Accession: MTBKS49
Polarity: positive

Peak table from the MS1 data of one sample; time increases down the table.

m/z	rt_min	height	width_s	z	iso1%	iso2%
450.708	13.50	5.2e1	10	-	-	-
614.412	13.51	2.0e2	14	-	-	-
542.386	13.51	1.6e2	20	-	-	-
617.416	13.51	1.1e2	20	-	-	-
149.931	13.51	9.2e1	62	-	-	-
869.451	13.51	5.2e1	5	-	-	-
605.268	13.51	6.0e1	5	-	-	-
471.702	13.52	9.4e1	19	2	63	-
742.465	13.53	5.3e1	5	1	68	-
817.904	13.54	6.5e1	13	-	-	-
819.456	13.54	5.9e1	8	-	-	-
376.161	13.55	1.9e2	18	2	47	-
785.307	13.55	7.8e1	18	-	-	-
787.306	13.55	6.9e1	8	-	-	-
838.502	13.55	6.5e1	5	-	-	-
283.059	13.55	6.1e1	6	-	-	-
721.373	13.56	2.1e2	3	2	71	-
794.914	13.56	1.6e2	11	1	59	-
749.333	13.56	1.3e2	4	-	-	-
711.440	13.56	8.8e1	3	-	-	-
843.483	13.56	7.8e1	4	-	-	-
901.527	13.56	7.6e1	4	-	-	-
706.282	13.56	7.4e1	15	-	-	-
281.173	13.56	7.2e1	15	-	-	-
896.267	13.56	5.2e1	9	-	-	-
731.371	13.56	2.0e2	19	1	45	-
281.064	13.56	1.4e2	5	-	-	-
816.410	13.56	1.3e2	15	2	86	-
751.329	13.56	9.4e1	4	-	-	-
601.412	13.56	8.6e1	15	-	-	-
732.371	13.56	8.5e1	5	-	-	-
677.421	13.56	7.9e1	11	-	-	-
606.242	13.56	6.0e1	4	-	-	-
802.463	13.56	5.8e1	8	-	-	-
797.359	13.57	1.3e2	10	-	-	-
900.543	13.57	1.3e2	8	-	-	-
895.437	13.57	1.2e2	4	-	-	-
818.428	13.57	8.5e1	7	-	-	-
140.991	13.57	5.5e1	6	-	-	-
788.341	13.58	1.3e2	6	-	-	-
